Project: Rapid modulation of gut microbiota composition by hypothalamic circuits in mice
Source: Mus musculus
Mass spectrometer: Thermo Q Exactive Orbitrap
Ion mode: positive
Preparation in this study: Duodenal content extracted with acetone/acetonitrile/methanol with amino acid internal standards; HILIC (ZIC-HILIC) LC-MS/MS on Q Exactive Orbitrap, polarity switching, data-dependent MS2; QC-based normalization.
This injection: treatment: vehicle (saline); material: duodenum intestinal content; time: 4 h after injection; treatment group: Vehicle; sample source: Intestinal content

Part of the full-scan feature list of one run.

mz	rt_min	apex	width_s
303.177	17.46	4.3e4	29
230.186	17.46	3.6e4	26
291.032	17.46	3.6e4	19
298.151	17.52	6.3e4	19
195.088	17.52	3.5e4	45
137.046	17.57	1.1e6	26
126.055	17.57	8.6e5	26
310.176	17.57	1.2e5	13
306.117	17.57	1.2e5	13
278.128	17.57	5.9e4	29
288.228	17.62	6.2e5	16
284.135	17.62	4.4e5	16
61.040	17.62	3.8e5	116
243.108	17.62	2.4e5	23
218.150	17.62	1.3e5	16
142.939	17.62	6.2e4	180
265.090	17.62	4.7e4	19
256.175	17.62	3.8e4	94
164.920	17.62	3.8e4	23
144.618	17.68	1.8e5	16
153.113	17.68	1.3e5	19
213.639	17.68	1.1e5	16
213.098	17.73	1.6e6	13
235.080	17.73	1.6e5	13
270.119	17.73	1.1e5	19
289.187	17.79	1.7e5	16
333.187	17.79	5.1e4	26
150.058	17.89	1.6e6	23
331.197	17.89	9.3e4	16
114.033	17.89	8.7e4	71
138.103	17.89	7.8e4	22
156.102	17.89	5.4e4	181
213.123	17.89	4.5e4	122
246.156	17.95	1.4e6	13
144.982	17.95	1.1e6	158
79.990	17.95	7.0e5	135
83.058	17.95	3.7e5	36
167.118	17.95	3.4e5	16
114.063	17.95	2.6e5	23
114.062	17.95	2.5e5	71
173.165	17.95	1.6e5	19
215.139	17.95	1.1e5	23
151.618	17.95	1.0e5	13
243.170	17.95	9.4e4	19
231.170	17.95	6.8e4	26
112.059	17.95	5.5e4	29
149.074	17.95	4.3e4	58
216.123	17.95	4.2e4	199
240.944	17.95	4.2e4	42
241.154	17.95	4.0e4	52
174.124	17.95	3.5e4	318
302.243	18.00	9.1e5	16
365.239	18.00	1.7e5	16
338.220	18.00	9.0e4	13
152.124	18.05	1.9e5	16
151.619	18.05	1.3e5	13
319.197	18.05	6.6e4	19
179.118	18.05	4.2e4	167
276.166	18.11	1.2e6	13
144.618	18.11	3.1e5	13
349.208	18.11	2.8e5	13
275.171	18.11	6.8e4	19
121.084	18.11	5.9e4	26
150.091	18.11	4.0e4	347
170.165	18.16	6.6e5	16
232.140	18.16	4.6e5	13
199.143	18.16	2.0e5	16
305.181	18.16	1.1e5	13
172.108	18.16	4.7e4	16
122.071	18.16	4.0e4	74
81.047	18.22	9.0e4	65
218.150	18.27	7.9e5	16
240.132	18.27	9.2e4	13
150.128	18.27	3.5e4	357
150.058	18.33	1.8e6	29
104.071	18.33	1.5e6	42
91.058	18.33	8.4e5	13
94.062	18.33	4.1e5	13
145.145	18.33	2.6e5	16
185.165	18.33	1.8e5	16
138.116	18.33	9.5e4	26
73.084	18.33	5.2e4	58
198.097	18.33	4.9e4	58
347.203	18.33	3.7e4	13
289.162	18.38	9.2e4	13
114.035	18.38	7.0e4	35
636.554	18.38	4.6e4	142
217.105	18.38	3.5e4	180
248.160	18.43	1.0e6	13
123.055	18.43	8.5e5	39
270.142	18.43	1.8e5	13
114.099	18.43	7.8e4	58
122.071	18.43	6.1e4	29
161.128	18.48	1.3e6	13
139.098	18.48	2.8e5	22
144.102	18.48	2.5e5	26
291.185	18.48	2.1e5	16
204.134	18.54	2.8e5	19
150.058	18.59	1.2e6	23
262.151	18.59	7.6e5	13
